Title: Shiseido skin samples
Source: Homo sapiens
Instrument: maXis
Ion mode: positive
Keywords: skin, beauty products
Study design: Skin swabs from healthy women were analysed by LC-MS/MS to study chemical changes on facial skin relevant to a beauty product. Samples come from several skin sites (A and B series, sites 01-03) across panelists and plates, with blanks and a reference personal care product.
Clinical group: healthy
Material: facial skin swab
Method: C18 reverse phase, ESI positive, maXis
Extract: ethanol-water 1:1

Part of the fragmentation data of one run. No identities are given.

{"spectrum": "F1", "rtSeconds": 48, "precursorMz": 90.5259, "peaks": [[88.0214,100],[88.5238,28],[90.5267,29]]}

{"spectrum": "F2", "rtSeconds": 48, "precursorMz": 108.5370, "peaks": [[89.5095,17],[92.1461,3],[97.5137,17],[98.5141,100],[99.5333,15]]}

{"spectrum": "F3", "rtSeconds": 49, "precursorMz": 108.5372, "peaks": [[89.9661,60],[98.5114,100],[98.5692,5]]}

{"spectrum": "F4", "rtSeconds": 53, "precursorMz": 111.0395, "peaks": [[74.9765,100],[87.0044,82],[89.0249,12],[97.9648,58],[99.1041,19]]}

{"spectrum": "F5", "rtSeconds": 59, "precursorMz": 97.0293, "peaks": [[97.0078,100],[97.0642,13],[97.0737,17]]}

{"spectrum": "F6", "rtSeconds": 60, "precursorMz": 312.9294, "peaks": [[189.0440,11],[227.8665,15],[239.2134,6],[242.9021,16],[253.9028,13],[254.9109,9],[257.8922,13],[258.8872,11],[259.8965,15],[260.8881,4],[262.9330,18],[269.8657,18],[276.9032,29],[276.9307,18],[277.9117,9],[278.9008,11],[279.8978,14],[283.8818,14],[294.9213,24],[295.9187,10],[298.1799,15],[312.9297,100]]}

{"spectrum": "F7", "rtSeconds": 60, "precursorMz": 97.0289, "peaks": [[78.9965,99],[95.0302,100]]}

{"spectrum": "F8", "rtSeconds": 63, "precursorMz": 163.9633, "peaks": [[113.0580,21],[115.0004,23],[133.9809,40],[142.9854,100],[145.0048,22],[149.0335,4]]}

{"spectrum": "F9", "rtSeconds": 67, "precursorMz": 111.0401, "peaks": [[74.9754,15],[79.0176,55],[88.0243,87],[93.9563,15],[96.0083,19],[97.0288,100],[99.0132,22],[100.0308,23],[105.0129,21]]}

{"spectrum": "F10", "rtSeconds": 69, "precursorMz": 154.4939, "peaks": [[118.9424,33],[131.9715,48],[132.0201,49],[132.0437,100],[133.9788,57],[135.9930,76],[151.9884,44]]}

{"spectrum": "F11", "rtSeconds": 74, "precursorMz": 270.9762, "peaks": [[199.9299,13],[200.8973,13],[211.8998,18],[215.9551,13],[216.9484,24],[223.1266,17],[234.9511,100],[235.9500,16],[236.9018,12],[236.9662,11],[239.9391,22],[242.9090,15],[246.0459,11],[248.9386,12],[252.9221,16],[252.9605,92],[253.9607,20],[254.9122,11],[254.9274,12],[254.9653,15],[260.9033,28],[267.0007,11]]}

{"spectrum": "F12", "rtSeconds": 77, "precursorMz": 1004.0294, "peaks": [[339.9314,4],[557.7869,5],[635.7141,4],[701.6295,5],[764.9431,6],[882.1179,4],[894.6028,8],[903.9430,3],[921.4422,8],[922.0093,9],[943.9943,100],[944.2290,5],[944.9922,12],[945.0918,3],[989.1293,4]]}

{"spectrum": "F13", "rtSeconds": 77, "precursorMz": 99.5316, "peaks": [[88.0263,44],[90.8599,4],[91.0259,38],[97.0277,100]]}

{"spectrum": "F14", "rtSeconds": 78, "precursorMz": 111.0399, "peaks": [[74.9778,96],[88.0209,100],[88.0407,44],[96.0194,9],[97.0296,69],[100.0342,53],[107.9859,14]]}

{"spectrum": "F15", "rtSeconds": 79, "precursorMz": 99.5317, "peaks": [[79.0169,14],[88.0230,100],[91.0230,13],[97.0277,66]]}

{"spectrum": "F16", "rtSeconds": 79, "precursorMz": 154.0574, "peaks": [[116.9690,9],[123.0627,11],[125.0045,5],[128.0412,8],[128.9864,12],[132.0457,26],[133.9785,16],[136.9587,19],[154.0566,100]]}

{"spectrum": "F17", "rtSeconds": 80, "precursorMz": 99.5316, "peaks": [[79.0159,34],[87.0092,24],[88.0238,100],[89.0487,6],[96.0066,13],[97.0288,63]]}

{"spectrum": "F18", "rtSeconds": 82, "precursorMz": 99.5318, "peaks": [[79.0182,66],[79.0772,16],[82.9967,19],[88.0233,74],[96.0105,25],[97.0290,100]]}

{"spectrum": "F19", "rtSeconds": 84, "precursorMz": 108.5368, "peaks": [[81.5224,48],[88.5171,28],[89.4972,52],[90.9470,4],[91.0298,36],[96.0103,25],[97.5121,33],[98.5130,100],[99.5355,42]]}

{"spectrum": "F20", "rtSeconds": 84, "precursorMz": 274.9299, "peaks": [[216.9386,22],[229.0673,14],[230.9270,63],[234.9763,13],[237.9626,18],[238.8968,21],[241.9257,30],[248.9422,48],[266.9016,18],[266.9492,100],[267.9425,22],[273.1807,23]]}

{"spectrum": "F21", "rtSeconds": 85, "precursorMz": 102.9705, "peaks": [[84.9608,100]]}

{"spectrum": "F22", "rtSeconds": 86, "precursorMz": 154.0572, "peaks": [[89.0105,2],[100.9871,10],[106.9931,10],[115.9688,11],[121.0939,2],[124.9873,10],[131.0031,11],[131.9795,8],[133.0631,15],[133.9783,29],[135.0073,7],[154.0565,100]]}

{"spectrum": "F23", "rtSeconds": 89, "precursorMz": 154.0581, "peaks": [[106.9699,13],[124.9763,7],[125.0041,20],[132.1749,2],[154.0564,100]]}

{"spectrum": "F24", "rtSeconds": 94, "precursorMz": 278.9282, "peaks": [[193.9464,21],[198.9521,9],[217.9666,9],[230.9248,42],[231.9326,33],[235.9501,17],[236.9662,28],[239.9477,31],[242.9256,19],[244.9314,25],[248.9438,14],[251.9064,57],[253.0763,31],[259.9674,17],[260.9141,22],[266.9596,26],[267.9478,30],[268.9589,18],[269.9193,100],[270.9409,21],[277.0505,12],[277.1046,44]]}

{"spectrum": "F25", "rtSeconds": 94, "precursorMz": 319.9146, "peaks": [[202.9561,49],[217.8932,24],[223.9314,36],[230.9285,38],[231.8942,33],[232.9383,29],[244.9048,40],[249.9028,30],[250.9491,39],[254.9172,21],[255.1403,20],[261.9084,44],[274.8860,44],[277.1009,56],[291.9047,100],[291.9901,22],[297.8846,33],[299.8776,40],[299.9124,17],[300.9179,22],[303.1580,24],[316.9670,16]]}

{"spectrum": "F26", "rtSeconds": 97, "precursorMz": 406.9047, "peaks": [[89.0611,34],[206.9153,31],[223.8488,38],[223.9355,36],[232.9352,44],[233.9307,45],[279.8789,41],[303.8281,27],[314.8454,41],[339.2894,30],[341.8650,36],[348.9009,29],[352.8672,30],[360.3766,43],[366.8796,36],[370.8786,83],[376.8797,40],[379.3568,33],[382.9325,25],[387.9988,25],[388.8867,100],[397.3434,29]]}

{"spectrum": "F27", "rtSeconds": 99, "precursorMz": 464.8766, "peaks": [[254.8787,39],[296.8519,26],[332.8667,31],[350.8766,33],[356.8195,30],[368.8898,25],[374.8237,50],[375.8196,43],[380.8413,29],[392.8286,35],[410.8384,48],[411.8381,26],[412.8312,23],[414.8465,24],[416.8425,26],[418.6900,25],[428.8509,70],[429.8465,47],[444.8544,26],[446.8704,82],[447.8459,42],[464.8770,100]]}

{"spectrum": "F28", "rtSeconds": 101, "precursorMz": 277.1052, "peaks": [[177.8970,17],[189.0408,21],[200.9889,15],[203.9107,17],[212.9172,22],[215.8768,17],[216.8996,14],[216.9532,16],[224.8876,14],[230.9275,45],[231.9278,15],[234.9492,16],[237.1264,18],[240.8863,15],[248.9348,29],[252.9627,60],[259.1175,14],[260.9187,25],[266.9498,43],[267.9494,16],[269.9172,68],[277.1042,100]]}

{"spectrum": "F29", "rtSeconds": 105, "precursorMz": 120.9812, "peaks": [[84.9596,100],[102.9707,66],[120.9812,80]]}

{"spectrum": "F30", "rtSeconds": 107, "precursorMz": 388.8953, "peaks": [[106.0549,33],[217.8925,25],[271.9111,23],[292.9011,40],[293.8798,36],[296.8476,34],[299.0771,51],[301.3683,24],[310.9125,38],[311.8748,24],[314.8644,25],[315.8262,36],[340.8828,39],[350.8525,23],[353.8692,34],[368.8594,31],[368.8876,47],[370.8812,35],[371.9021,40],[378.3984,32],[387.2393,23],[388.8939,100]]}

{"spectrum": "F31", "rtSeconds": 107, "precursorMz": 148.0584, "peaks": [[88.9280,14],[88.9515,27],[91.0475,2],[98.9719,12],[115.9623,3],[119.0005,12],[124.0058,15],[126.0454,33],[132.0011,11],[139.0540,100],[142.9622,12],[148.0558,67]]}

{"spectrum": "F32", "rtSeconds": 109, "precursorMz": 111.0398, "peaks": [[88.0308,100],[91.0933,28],[96.0091,78],[97.0271,98],[99.0133,79]]}

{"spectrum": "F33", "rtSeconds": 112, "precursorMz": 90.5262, "peaks": [[88.0243,100]]}

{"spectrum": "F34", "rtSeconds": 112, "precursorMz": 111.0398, "peaks": [[79.0183,100],[87.0047,72],[88.0244,92]]}

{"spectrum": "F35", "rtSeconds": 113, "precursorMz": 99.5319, "peaks": [[88.0220,100],[97.0305,35]]}

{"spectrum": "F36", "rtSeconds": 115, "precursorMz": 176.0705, "peaks": [[106.9620,2],[120.9541,2],[124.9992,1],[126.0429,3],[128.9335,1],[132.0468,3],[154.0612,11],[156.9623,6],[157.9670,3],[158.0016,1],[158.9702,5],[166.9625,4],[167.0206,2],[176.0703,100]]}

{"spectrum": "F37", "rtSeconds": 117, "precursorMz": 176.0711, "peaks": [[102.0152,3],[120.9574,2],[130.9753,3],[132.0456,6],[138.9645,3],[140.9564,3],[141.0529,3],[154.0587,10],[156.9683,10],[157.9694,3],[158.9660,3],[163.0276,2],[176.0693,100]]}

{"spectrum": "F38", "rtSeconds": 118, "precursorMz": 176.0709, "peaks": [[101.0275,3],[104.0286,3],[110.0316,6],[113.9610,2],[119.0385,4],[140.9599,10],[145.0511,4],[149.9828,3],[154.0578,14],[155.0342,1],[157.9809,3],[161.0145,4],[162.0537,3],[167.0723,2],[172.9713,4],[176.0710,100]]}

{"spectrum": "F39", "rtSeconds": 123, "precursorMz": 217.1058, "peaks": [[84.9605,8],[116.9846,6],[162.9393,4],[180.9457,16],[184.1198,9],[189.1282,6],[194.9467,8],[198.9554,17],[208.9344,3],[217.1060,100]]}

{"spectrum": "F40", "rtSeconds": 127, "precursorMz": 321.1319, "peaks": [[136.0768,3],[165.0835,1],[175.9363,2],[193.9446,3],[194.9072,1],[207.0501,1],[211.9597,1],[223.9338,2],[224.0521,1],[241.9008,2],[241.9420,3],[242.9171,1],[243.9383,1],[245.8706,1],[246.9009,1],[251.0895,2],[254.9045,1],[270.9202,2],[304.1680,1],[308.9098,1],[319.1375,3],[321.1306,100]]}

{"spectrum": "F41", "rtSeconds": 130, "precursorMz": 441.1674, "peaks": [[175.0266,3],[209.0511,3],[219.0543,9],[233.0632,3],[245.0735,3],[263.0807,11],[307.1052,12],[308.1146,4],[309.1621,3],[327.9251,3],[333.1244,4],[351.1284,14],[363.9051,3],[371.8793,3],[390.8835,3],[395.1580,100],[396.1626,21],[397.1594,4],[399.3589,3],[403.8351,3],[410.3471,2],[432.1421,3]]}

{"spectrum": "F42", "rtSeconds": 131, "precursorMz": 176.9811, "peaks": [[106.9920,8],[127.0676,9],[129.9207,2],[140.9691,3],[144.9373,13],[145.1325,2],[150.9803,9],[156.9711,22],[157.9868,8],[158.9713,17],[159.9713,27],[176.9794,100]]}

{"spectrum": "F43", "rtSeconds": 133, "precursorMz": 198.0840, "peaks": [[128.9529,1],[132.0429,1],[134.9909,1],[139.0508,1],[146.0546,1],[150.9104,1],[152.9504,1],[154.0579,5],[163.9975,1],[167.0670,2],[168.0657,1],[170.9676,1],[175.8937,1],[176.0712,21],[177.0693,1],[178.9823,1],[180.0991,1],[181.0344,1],[188.9734,1],[189.0438,2],[193.0381,1],[198.0830,100]]}

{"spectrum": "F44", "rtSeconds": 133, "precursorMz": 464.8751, "peaks": [[236.8629,18],[243.8601,20],[306.1186,17],[314.8563,36],[332.8692,31],[334.6574,34],[350.8799,33],[360.8953,30],[368.8875,23],[374.8200,39],[375.8162,19],[377.8649,17],[390.7979,17],[392.8261,52],[398.8358,18],[410.8541,25],[428.8590,78],[435.5237,20],[444.8271,18],[446.8635,100],[447.8715,18],[464.8760,69]]}

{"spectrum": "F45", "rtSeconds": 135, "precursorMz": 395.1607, "peaks": [[87.0480,12],[154.8862,8],[189.0417,10],[213.1261,10],[254.8780,15],[298.0361,14],[311.9175,9],[314.8521,9],[330.8797,12],[334.8874,13],[336.0208,13],[346.8752,10],[350.9826,12],[351.1334,26],[351.1704,12],[354.8930,11],[376.1899,13],[381.8923,15],[387.4650,9],[392.8951,10],[393.1783,15],[395.1605,100]]}

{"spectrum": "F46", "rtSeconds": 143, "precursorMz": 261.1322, "peaks": [[179.9332,5],[183.0954,3],[185.9227,8],[191.0476,7],[193.9493,8],[218.0938,7],[225.0607,2],[240.1914,4],[251.9400,5],[261.1320,100]]}

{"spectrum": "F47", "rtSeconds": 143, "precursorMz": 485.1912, "peaks": [[196.0444,6],[219.0553,6],[263.0815,9],[307.1074,16],[314.8486,16],[332.8647,6],[333.8881,5],[351.1323,12],[368.8770,9],[377.1365,10],[392.8365,5],[395.1564,9],[410.8387,14],[419.7986,7],[428.8482,5],[430.8589,7],[439.1861,100],[440.1880,23],[441.1927,18],[446.8617,31],[464.8723,9],[482.8842,15]]}

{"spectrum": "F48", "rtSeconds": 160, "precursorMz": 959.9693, "peaks": [[255.9489,2],[284.0129,4],[312.2499,2],[355.3773,2],[413.2650,8],[557.0042,6],[597.8731,2],[709.3680,8],[726.6796,7],[744.9896,3],[749.6354,8],[764.2245,8],[770.7664,15],[807.5809,6],[878.9788,8],[892.2672,9],[948.5100,3],[957.9955,5],[959.9725,100]]}

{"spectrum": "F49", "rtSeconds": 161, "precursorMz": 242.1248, "peaks": [[131.0607,23],[144.0712,60],[147.0245,28],[173.0630,20],[174.9724,20],[177.0144,35],[177.1166,22],[183.0810,44],[191.0786,30],[193.0680,100],[194.0720,33],[195.9543,30],[196.9137,30],[198.0932,41],[204.9388,36],[209.0621,32],[210.1064,36],[211.9565,38],[219.0842,22],[223.9292,28],[228.9251,31],[232.9485,25]]}

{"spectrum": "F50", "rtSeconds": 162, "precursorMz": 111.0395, "peaks": [[79.0157,12],[87.0025,9],[96.9559,57],[97.0277,100],[97.1021,29],[97.1336,19]]}

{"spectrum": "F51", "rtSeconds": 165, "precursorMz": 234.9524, "peaks": [[166.9323,3],[198.9275,19],[199.9343,5],[204.0728,5],[216.9548,7],[217.9195,2],[221.9281,6],[234.9533,100]]}

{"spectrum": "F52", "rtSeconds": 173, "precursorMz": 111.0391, "peaks": [[74.9756,23],[85.2984,6],[87.0039,38],[87.4282,6],[90.5268,100],[98.5137,17],[99.5324,27],[107.5173,23]]}

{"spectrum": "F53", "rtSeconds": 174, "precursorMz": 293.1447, "peaks": [[123.1161,4],[161.0655,6],[162.0829,5],[173.1532,5],[189.0432,4],[205.0905,8],[206.8745,7],[209.9567,6],[232.1232,3],[233.0639,6],[249.1140,7],[251.0726,4],[269.9241,6],[270.9314,7],[271.1225,9],[278.9146,2],[285.9261,6],[291.1597,5],[293.1425,100]]}

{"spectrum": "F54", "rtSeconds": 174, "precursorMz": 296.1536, "peaks": [[123.1168,17],[133.0870,25],[156.9725,17],[177.0675,13],[204.0518,12],[206.8818,18],[233.9708,14],[235.8376,6],[245.1396,16],[248.9397,13],[255.8906,21],[258.9260,12],[259.0640,12],[261.9189,32],[269.9215,27],[294.1429,27],[296.1507,100]]}

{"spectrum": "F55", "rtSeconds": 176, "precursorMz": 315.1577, "peaks": [[89.0609,2],[133.0858,2],[161.0668,1],[166.0904,2],[177.1114,2],[189.0427,4],[196.0870,3],[205.0900,1],[207.0538,2],[218.0988,2],[227.1018,1],[233.0705,5],[240.1127,5],[251.0790,3],[259.0873,1],[262.1253,2],[271.1291,3],[277.0984,6],[293.1428,12],[294.1492,1],[307.1741,1],[315.1570,100]]}

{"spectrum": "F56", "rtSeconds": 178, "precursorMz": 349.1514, "peaks": [[109.0285,7],[177.9870,6],[189.0410,8],[196.9135,8],[207.0540,7],[212.9173,11],[230.8418,8],[251.0772,20],[265.1100,11],[272.8282,9],[277.0950,9],[281.8970,8],[287.1951,7],[294.9501,7],[300.0909,8],[301.0682,8],[302.8626,10],[322.8936,8],[326.1496,100],[329.8774,8],[338.8948,7],[340.8973,9]]}

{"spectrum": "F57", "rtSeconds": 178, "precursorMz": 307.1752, "peaks": [[139.0505,44],[177.1072,28],[197.1145,41],[202.8766,18],[205.1878,14],[219.0844,45],[221.1292,38],[223.9131,31],[245.0591,27],[270.9113,41],[272.8956,34],[284.0291,39],[284.9164,36],[287.1438,33],[291.1431,45],[300.8993,37],[304.9465,27],[305.1508,100]]}

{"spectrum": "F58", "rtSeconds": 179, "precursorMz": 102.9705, "peaks": [[84.9601,100],[88.0236,46],[97.0294,39],[102.9705,62]]}

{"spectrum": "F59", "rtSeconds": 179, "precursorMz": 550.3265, "peaks": [[121.0341,13],[145.0668,30],[147.0468,73],[149.9850,14],[165.0601,11],[189.0610,11],[321.9275,11],[360.3736,12],[403.9645,11],[412.2075,11],[427.7855,15],[437.9785,12],[456.2388,13],[481.9882,12],[497.2811,100],[498.2867,52],[499.3273,11],[511.1298,13],[524.8217,12],[527.0012,26],[547.2009,11],[550.3264,100]]}

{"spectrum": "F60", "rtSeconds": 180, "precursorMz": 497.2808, "peaks": [[147.0532,73],[165.0566,53],[197.0986,60],[229.9245,49],[241.9474,49],[295.3255,64],[341.9341,71],[358.4106,49],[371.8228,59],[379.8513,60],[388.8938,59],[390.8064,63],[393.8191,57],[407.7754,65],[414.8601,59],[417.4826,54],[431.9217,48],[432.3396,78],[463.8196,46],[463.9818,51],[493.5699,59],[495.2727,100]]}

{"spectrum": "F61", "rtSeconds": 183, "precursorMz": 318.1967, "peaks": [[89.0628,29],[115.0869,34],[131.0814,37],[133.0820,100],[135.0045,27],[193.9442,39],[196.9153,96],[205.9186,37],[211.9048,30],[223.9338,48],[239.0808,28],[255.0538,37],[260.9133,46],[266.9528,28],[269.9292,47],[289.0331,29],[291.8539,38],[299.8958,79],[300.9240,47],[308.9173,29],[310.1266,42],[316.0897,41]]}

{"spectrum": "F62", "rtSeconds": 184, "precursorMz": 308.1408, "peaks": [[146.0288,22],[174.0806,25],[189.0480,22],[190.0599,23],[196.0855,44],[205.1066,23],[230.9418,25],[234.0888,23],[240.1105,45],[254.9106,25],[256.0964,27],[260.9149,22],[270.9300,21],[278.0490,23],[278.9295,27],[281.8923,26],[290.9016,39],[294.9703,29],[299.1381,35],[299.8985,31],[302.9037,31],[308.1441,100]]}

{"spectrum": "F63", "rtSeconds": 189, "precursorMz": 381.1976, "peaks": [[89.0611,12],[133.0863,11],[144.0804,2],[166.0884,2],[174.0724,2],[177.1116,6],[188.1021,3],[189.0448,2],[196.0844,2],[210.1169,2],[218.1026,2],[232.1298,3],[233.0713,5],[240.1078,3],[262.1258,3],[277.0949,3],[284.1348,3],[337.1708,3],[359.1812,4],[365.1501,2],[373.2156,8],[381.1957,100]]}
